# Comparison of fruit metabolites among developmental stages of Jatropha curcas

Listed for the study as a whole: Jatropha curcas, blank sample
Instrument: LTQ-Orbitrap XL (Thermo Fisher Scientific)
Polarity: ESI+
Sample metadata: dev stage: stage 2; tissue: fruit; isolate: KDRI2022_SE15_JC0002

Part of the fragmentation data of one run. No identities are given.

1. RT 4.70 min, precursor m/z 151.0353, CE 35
{"msms": [[129.9472, 47], [112.0176, 999], [111.1216, 52]]}

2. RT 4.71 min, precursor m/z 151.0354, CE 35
{"msms": [[130.5622, 19], [127.9274, 50], [110.9973, 76], [109.9725, 999]]}

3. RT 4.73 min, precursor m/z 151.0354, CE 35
{"msms": [[128.0536, 45], [111.0437, 105], [110.0008, 999]]}

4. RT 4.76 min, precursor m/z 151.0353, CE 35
{"msms": [[127.8846, 55], [111.0765, 100], [110.0078, 999]]}

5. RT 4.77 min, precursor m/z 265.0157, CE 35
{"msms": [[241.7350, 174], [223.9417, 999]]}

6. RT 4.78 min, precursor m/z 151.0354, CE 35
{"msms": [[127.8507, 40], [110.9662, 97], [109.9913, 999]]}

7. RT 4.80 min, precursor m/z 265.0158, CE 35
{"msms": [[241.7573, 146], [241.0728, 23], [223.8876, 999]]}

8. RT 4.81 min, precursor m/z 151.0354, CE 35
{"msms": [[128.0311, 39], [111.0361, 93], [110.0138, 999]]}

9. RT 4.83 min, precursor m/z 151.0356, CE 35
{"msms": [[127.9207, 45], [111.0081, 97], [109.9821, 999]]}

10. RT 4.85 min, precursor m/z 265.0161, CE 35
{"msms": [[241.7419, 146], [241.0448, 22], [223.9223, 999]]}

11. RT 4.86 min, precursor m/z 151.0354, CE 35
{"msms": [[127.9360, 54], [111.0183, 97], [110.0089, 999]]}

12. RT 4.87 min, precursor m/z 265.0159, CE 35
{"msms": [[241.9656, 126], [241.3300, 52], [223.8743, 999]]}

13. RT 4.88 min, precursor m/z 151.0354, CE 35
{"msms": [[130.5781, 16], [127.9799, 60], [110.9638, 96], [109.9821, 999]]}

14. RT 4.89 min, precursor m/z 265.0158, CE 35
{"msms": [[241.8028, 151], [241.1771, 29], [223.9456, 999]]}

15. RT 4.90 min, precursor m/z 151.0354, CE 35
{"msms": [[130.6221, 18], [127.8879, 49], [111.0811, 99], [109.9706, 999]]}

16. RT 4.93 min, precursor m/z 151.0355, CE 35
{"msms": [[127.8618, 47], [110.9957, 101], [109.9716, 999]]}

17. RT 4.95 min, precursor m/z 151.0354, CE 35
{"msms": [[127.8702, 53], [111.0593, 95], [109.9536, 999]]}

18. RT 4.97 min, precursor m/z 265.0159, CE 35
{"msms": [[241.6837, 182], [223.9210, 999]]}

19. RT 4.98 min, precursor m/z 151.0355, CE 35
{"msms": [[127.8917, 50], [110.9813, 92], [109.9607, 999]]}

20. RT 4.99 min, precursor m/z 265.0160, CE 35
{"msms": [[241.8924, 149], [241.1655, 40], [223.9252, 999]]}

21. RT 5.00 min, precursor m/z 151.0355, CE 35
{"msms": [[130.4466, 14], [127.8945, 51], [110.9973, 96], [109.9570, 999]]}

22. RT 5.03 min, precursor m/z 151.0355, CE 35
{"msms": [[127.9725, 52], [111.0038, 101], [109.9831, 999]]}

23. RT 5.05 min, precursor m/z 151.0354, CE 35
{"msms": [[127.8808, 36], [110.9900, 48], [109.9904, 999]]}

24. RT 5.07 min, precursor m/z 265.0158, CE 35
{"msms": [[241.7903, 151], [241.1585, 33], [223.9205, 999]]}

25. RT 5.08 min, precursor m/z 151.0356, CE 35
{"msms": [[130.6140, 12], [127.8834, 38], [110.9519, 49], [110.0476, 999]]}

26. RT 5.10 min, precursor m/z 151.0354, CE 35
{"msms": [[127.9887, 51], [110.9771, 89], [109.9431, 999]]}

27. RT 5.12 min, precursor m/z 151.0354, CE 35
{"msms": [[144.1892, 26], [140.8542, 17], [135.0711, 13], [129.9801, 44], [111.9920, 999], [108.9951, 10]]}

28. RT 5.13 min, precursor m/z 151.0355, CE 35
{"msms": [[139.1718, 11], [127.8790, 47], [111.0894, 84], [110.0079, 999]]}

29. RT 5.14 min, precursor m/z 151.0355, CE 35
{"msms": [[143.9902, 56], [135.0691, 23], [129.9613, 56], [129.0745, 43], [113.0874, 15], [111.9946, 937], [110.9861, 999], [109.9407, 160], [108.1212, 12]]}

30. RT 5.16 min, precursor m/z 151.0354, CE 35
{"msms": [[111.0051, 73], [109.9473, 999]]}

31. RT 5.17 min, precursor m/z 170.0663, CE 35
{"msms": [[157.1347, 21], [153.0916, 16], [152.0729, 18], [151.0426, 28], [146.9720, 136], [146.0917, 47], [141.0058, 11], [130.0604, 92], [129.0045, 914], [127.9677, 441], [124.0374, 12], [123.1078, 11], [111.1307, 68], [110.0101, 999], [87.0216, 19]]}

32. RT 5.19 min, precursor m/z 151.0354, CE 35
{"msms": [[127.9004, 48], [110.9813, 74], [109.9950, 999]]}

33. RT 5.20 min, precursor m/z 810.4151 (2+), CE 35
{"msms": [[1359.5846, 15], [1358.5988, 16], [1223.5732, 15], [1222.5770, 60], [1221.6017, 86], [1166.4689, 34], [1165.4607, 130], [1164.4119, 222], [1136.4185, 18], [1066.4401, 57], [1065.4528, 98], [995.4626, 38], [994.4234, 55], [802.5095, 97], [801.7934, 383], [793.8392, 25], [793.0363, 42], [788.9719, 20], [788.0981, 183], [737.3972, 120], [736.5838, 999], [728.0173, 25], [723.4506, 15], [722.5844, 155], [681.6461, 16], [680.5079, 257], [679.8773, 387], [671.1662, 17], [666.9429, 16], [666.0103, 140], [626.3140, 22], [555.3629, 16], [538.2335, 16], [456.2323, 17], [439.1414, 21], [308.2570, 28]]}

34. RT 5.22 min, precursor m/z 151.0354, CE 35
{"msms": [[133.0186, 16], [129.8582, 10], [128.9599, 11], [127.9341, 50], [110.9803, 67], [109.9554, 999], [104.0988, 14], [89.1241, 13]]}

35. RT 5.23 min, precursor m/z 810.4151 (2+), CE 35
{"msms": [[1358.6642, 22], [1223.5933, 13], [1222.6062, 49], [1221.5365, 94], [1166.6779, 27], [1165.4792, 115], [1164.4448, 218], [1136.7898, 15], [1067.3898, 16], [1066.4868, 59], [1065.4465, 88], [995.4275, 19], [994.3560, 44], [803.0043, 15], [802.3828, 73], [801.7725, 328], [793.7320, 40], [793.0627, 38], [788.9676, 34], [788.0974, 155], [737.4473, 91], [736.5738, 999], [728.2664, 22], [727.5005, 25], [722.6373, 139], [680.5333, 249], [679.8633, 384], [671.9288, 15], [666.1469, 178], [609.0742, 12], [555.2149, 16], [538.3968, 18], [456.0488, 23], [439.2181, 15], [308.1633, 24]]}

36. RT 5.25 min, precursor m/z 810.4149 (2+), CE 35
{"msms": [[1223.6971, 22], [1222.5062, 63], [1221.5164, 75], [1166.4990, 37], [1165.5587, 136], [1164.4500, 197], [1136.5697, 13], [1067.4562, 14], [1066.5317, 60], [1065.4756, 76], [995.4985, 16], [994.4014, 38], [801.9657, 123], [801.3593, 33], [794.0815, 26], [793.2562, 61], [788.6566, 72], [787.8929, 105], [737.6036, 197], [736.5791, 999], [728.0762, 46], [727.3499, 14], [723.5665, 43], [722.6281, 129], [681.5555, 51], [680.5412, 311], [679.7720, 253], [671.0369, 17], [666.6308, 79], [665.8397, 81], [657.8538, 14], [609.4052, 15], [555.2259, 18], [456.3027, 29], [439.1187, 21], [308.1441, 25]]}

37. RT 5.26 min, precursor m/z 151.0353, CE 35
{"msms": [[133.0630, 46], [132.0123, 21], [129.0863, 26], [127.9337, 50], [110.9902, 81], [109.9785, 999], [107.0385, 14], [106.0259, 11], [104.0630, 35], [89.1098, 28], [78.9767, 21]]}

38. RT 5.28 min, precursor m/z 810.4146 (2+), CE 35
{"msms": [[1359.5747, 23], [1358.5065, 24], [1223.6115, 29], [1222.5721, 62], [1221.5435, 135], [1166.5565, 72], [1165.4854, 192], [1164.4652, 280], [1067.3989, 29], [1066.4817, 69], [1065.4290, 148], [995.5318, 45], [994.4406, 69], [802.5316, 34], [801.7162, 191], [794.6138, 21], [793.6356, 103], [792.8705, 41], [789.1474, 64], [788.1003, 224], [780.1851, 25], [737.1318, 884], [736.3566, 999], [728.6083, 50], [727.6801, 65], [723.5961, 47], [722.6271, 215], [680.9991, 180], [680.0916, 823], [671.5251, 36], [666.5783, 107], [665.8676, 144], [555.3405, 27], [538.2036, 31], [456.3246, 32], [308.2101, 34]]}

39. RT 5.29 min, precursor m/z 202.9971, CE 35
{"msms": [[196.2016, 13], [193.9344, 12], [186.1087, 13], [185.0971, 54], [184.1132, 27], [181.8838, 23], [180.9145, 49], [179.8966, 194], [163.0130, 149], [162.0061, 999], [131.1084, 23], [130.0106, 535]]}

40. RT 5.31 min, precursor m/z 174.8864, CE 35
{"msms": [[167.9052, 37], [163.1768, 51], [157.9037, 104], [157.0068, 552], [153.8730, 452], [153.1117, 281], [151.1745, 17], [149.8066, 62], [148.1446, 49], [147.1533, 118], [144.1113, 24], [139.0412, 56], [138.1476, 14], [135.0293, 151], [134.0802, 43], [133.1516, 169], [132.1153, 458], [131.0797, 108], [130.0686, 999], [123.0608, 18], [122.0517, 513], [121.0366, 27], [119.0557, 70], [118.0103, 32], [117.0913, 19], [115.9689, 21], [115.1549, 25], [106.1396, 20], [102.1297, 179], [94.9335, 36], [91.0477, 40], [88.0262, 613], [85.0342, 16], [84.0866, 59], [81.0957, 26], [60.0815, 30]]}
